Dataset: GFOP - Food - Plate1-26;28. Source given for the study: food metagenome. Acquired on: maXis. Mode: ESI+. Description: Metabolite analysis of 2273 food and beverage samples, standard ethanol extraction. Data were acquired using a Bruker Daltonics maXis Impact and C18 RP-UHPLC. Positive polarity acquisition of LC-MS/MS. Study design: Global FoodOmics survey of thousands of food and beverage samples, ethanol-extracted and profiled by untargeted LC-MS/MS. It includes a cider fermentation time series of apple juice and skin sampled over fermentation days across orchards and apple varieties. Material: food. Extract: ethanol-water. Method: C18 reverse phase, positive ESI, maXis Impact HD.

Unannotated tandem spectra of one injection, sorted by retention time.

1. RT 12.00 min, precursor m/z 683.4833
90.9788 = 4 / 325.2107 = 3 / 438.2881 = 2 / 525.3480 = 2 / 615.4043 = 2 / 615.4963 = 100 / 616.4971 = 41 / 617.5014 = 8 / 681.9477 = 13

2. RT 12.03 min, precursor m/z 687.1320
438.2751 = 3 / 496.3236 = 3 / 525.3497 = 6 / 615.4980 = 7 / 616.5031 = 11 / 617.5006 = 5 / 621.4220 = 4 / 685.4356 = 12 / 687.1357 = 100

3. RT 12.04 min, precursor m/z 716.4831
177.1121 = 6 / 716.4838 = 100

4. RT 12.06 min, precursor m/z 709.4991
90.9782 = 4 / 327.2236 = 2 / 641.5106 = 100 / 642.5139 = 45 / 643.5175 = 11 / 687.1402 = 4 / 687.4716 = 3 / 705.8035 = 3 / 706.1387 = 7 / 706.4761 = 3 / 706.8099 = 2 / 707.7182 = 4 / 707.9679 = 3

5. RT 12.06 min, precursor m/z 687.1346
467.3083 = 3 / 467.8121 = 3 / 496.3262 = 4 / 554.3699 = 3 / 615.5002 = 11 / 616.4998 = 12 / 671.6843 = 3 / 685.4415 = 15 / 687.1348 = 100

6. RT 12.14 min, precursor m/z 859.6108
438.2891 = 33 / 438.7934 = 22 / 467.3071 = 43 / 467.8063 = 20 / 496.3309 = 40 / 525.3524 = 31 / 525.8496 = 24 / 554.3753 = 24 / 583.3909 = 22 / 612.4172 = 27 / 641.4344 = 23 / 670.4530 = 20 / 857.5724 = 85 / 857.9076 = 100

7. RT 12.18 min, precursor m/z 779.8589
133.0868 = 7 / 641.5152 = 100 / 642.5189 = 34 / 643.5032 = 6 / 779.8585 = 88

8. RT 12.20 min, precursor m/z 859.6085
186.1235 = 34 / 351.2246 = 39 / 389.2474 = 36 / 409.2679 = 41 / 438.7841 = 34 / 467.3094 = 52 / 496.3282 = 68 / 525.3546 = 49 / 554.3689 = 51 / 583.8923 = 42 / 612.4036 = 37 / 679.4553 = 37 / 857.5731 = 100 / 857.9070 = 100

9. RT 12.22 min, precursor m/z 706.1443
166.0888 = 7 / 641.4267 = 7 / 641.5126 = 23 / 685.9374 = 6 / 687.1317 = 9 / 690.4611 = 6 / 702.4763 = 6 / 702.8166 = 10 / 704.4523 = 7 / 704.5018 = 7 / 706.1447 = 100

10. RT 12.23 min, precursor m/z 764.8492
177.1117 = 8 / 706.8226 = 10 / 762.4955 = 7 / 764.8473 = 100

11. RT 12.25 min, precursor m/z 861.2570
380.2475 = 3 / 409.2659 = 4 / 409.7699 = 3 / 467.3165 = 4 / 496.3340 = 4 / 525.3503 = 6 / 554.3703 = 4 / 554.8690 = 3 / 612.4155 = 3 / 641.4326 = 3 / 857.5806 = 3 / 857.9076 = 6 / 858.2416 = 4 / 861.2594 = 100

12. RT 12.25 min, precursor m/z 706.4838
496.3324 = 6 / 641.4632 = 4 / 641.5118 = 18 / 704.5032 = 5 / 706.4802 = 100

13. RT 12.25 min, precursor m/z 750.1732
750.1724 = 82 / 750.5089 = 100

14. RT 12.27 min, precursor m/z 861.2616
389.2508 = 3 / 438.2874 = 3 / 467.3028 = 4 / 496.3293 = 3 / 496.8288 = 3 / 525.8523 = 2 / 554.3655 = 2 / 554.8688 = 2 / 583.3907 = 4 / 583.8899 = 3 / 857.5648 = 2 / 857.9206 = 4 / 858.2476 = 2 / 861.2604 = 100

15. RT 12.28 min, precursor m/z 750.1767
750.0798 = 4 / 750.1716 = 55 / 750.5070 = 100

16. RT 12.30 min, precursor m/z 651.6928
438.2939 = 4 / 467.3035 = 4 / 467.8084 = 4 / 496.3327 = 3 / 525.3490 = 4 / 554.3788 = 4 / 554.8647 = 4 / 612.3947 = 4 / 621.4152 = 4 / 648.9282 = 9 / 649.1778 = 5 / 649.4260 = 11 / 649.6740 = 3 / 651.6923 = 100

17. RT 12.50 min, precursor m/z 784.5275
333.1884 = 5 / 525.3575 = 6 / 784.5370 = 100

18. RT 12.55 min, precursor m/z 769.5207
301.2215 = 6 / 711.4710 = 7 / 721.1622 = 10 / 769.5225 = 100

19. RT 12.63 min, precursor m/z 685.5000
90.9796 = 7 / 617.5112 = 100 / 618.4422 = 3 / 618.5158 = 52 / 619.5230 = 12 / 683.5275 = 3

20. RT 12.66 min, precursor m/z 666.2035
662.7846 = 5 / 663.4200 = 5 / 663.6937 = 7 / 663.9267 = 6 / 666.2048 = 100

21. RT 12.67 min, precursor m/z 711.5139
90.9790 = 5 / 643.4460 = 4 / 643.5276 = 100 / 644.5308 = 52 / 645.5320 = 11

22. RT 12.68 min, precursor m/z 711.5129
90.9776 = 4 / 133.0867 = 3 / 643.5283 = 100 / 644.5285 = 44 / 645.5343 = 5

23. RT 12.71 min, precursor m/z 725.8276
409.2722 = 4 / 467.3089 = 3 / 685.4405 = 6 / 711.4759 = 3 / 722.4595 = 3 / 722.7263 = 3 / 723.7051 = 3 / 725.8283 = 100

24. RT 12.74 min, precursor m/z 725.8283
409.2769 = 5 / 409.7693 = 3 / 467.8125 = 4 / 505.3354 = 3 / 525.3520 = 3 / 685.4420 = 4 / 722.2099 = 3 / 722.4815 = 3 / 722.7288 = 3 / 722.9841 = 3 / 723.5097 = 3 / 725.8287 = 100

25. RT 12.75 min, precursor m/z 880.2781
99.0844 = 3 / 380.2424 = 3 / 409.2643 = 5 / 438.7920 = 4 / 467.3037 = 5 / 496.3278 = 4 / 525.3446 = 3 / 554.8690 = 5 / 583.9041 = 4 / 643.5274 = 3 / 670.9503 = 5 / 699.4706 = 3 / 699.9931 = 3 / 880.2725 = 100

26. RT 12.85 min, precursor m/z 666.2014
117.0911 = 3 / 409.7666 = 3 / 467.3109 = 7 / 496.3265 = 4 / 554.3666 = 3 / 554.8704 = 3 / 583.3953 = 3 / 612.4139 = 4 / 641.4308 = 3 / 641.9345 = 3 / 663.4666 = 3 / 664.2484 = 3 / 666.2015 = 100

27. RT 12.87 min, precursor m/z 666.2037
380.2458 = 3 / 409.7725 = 3 / 467.3098 = 5 / 505.3334 = 4 / 662.7928 = 4 / 666.2037 = 100

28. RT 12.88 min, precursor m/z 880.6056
186.1246 = 3 / 380.2386 = 3 / 389.2602 = 3 / 438.2892 = 7 / 438.7895 = 3 / 467.3098 = 5 / 467.8086 = 3 / 496.3273 = 5 / 496.8264 = 3 / 525.3495 = 3 / 554.3724 = 4 / 643.5293 = 3 / 644.5309 = 4 / 880.6075 = 100

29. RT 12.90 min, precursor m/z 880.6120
380.2474 = 3 / 438.2896 = 5 / 467.3076 = 5 / 467.8104 = 4 / 496.3233 = 4 / 496.8312 = 3 / 525.3555 = 5 / 554.3661 = 6 / 612.4138 = 3 / 612.9153 = 4 / 641.4348 = 4 / 643.5313 = 5 / 737.5234 = 2 / 880.6092 = 100

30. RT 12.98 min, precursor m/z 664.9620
158.9674 = 57 / 389.2399 = 67 / 409.2648 = 100 / 415.9406 = 61 / 438.2897 = 69 / 467.3060 = 78 / 467.8134 = 67 / 525.3534 = 56 / 554.3706 = 87 / 641.4348 = 56 / 645.4357 = 65

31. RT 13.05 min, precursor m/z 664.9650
371.2415 = 41 / 409.2654 = 100 / 438.7948 = 39 / 447.2821 = 47 / 467.3051 = 65 / 525.3482 = 53 / 554.8650 = 52 / 583.3986 = 50 / 662.7935 = 68

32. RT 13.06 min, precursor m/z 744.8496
583.3950 = 6 / 600.5085 = 12 / 691.5427 = 7 / 725.4794 = 7 / 744.8400 = 100

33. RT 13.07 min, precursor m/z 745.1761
438.3002 = 5 / 438.7943 = 6 / 496.3272 = 5 / 600.5226 = 7 / 703.7089 = 4 / 709.3750 = 10 / 743.4534 = 4 / 745.1736 = 100

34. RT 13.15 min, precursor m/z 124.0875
62.9318 = 5 / 64.9311 = 4 / 83.0612 = 19 / 105.0464 = 3 / 107.0636 = 11 / 121.0900 = 4 / 121.9674 = 3 / 122.0989 = 3 / 124.0881 = 100

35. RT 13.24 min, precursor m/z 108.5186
57.9383 = 46 / 87.0059 = 38 / 88.0069 = 33 / 90.9498 = 30 / 97.0098 = 67 / 97.9514 = 28 / 99.9481 = 100 / 101.9479 = 36 / 102.9591 = 27
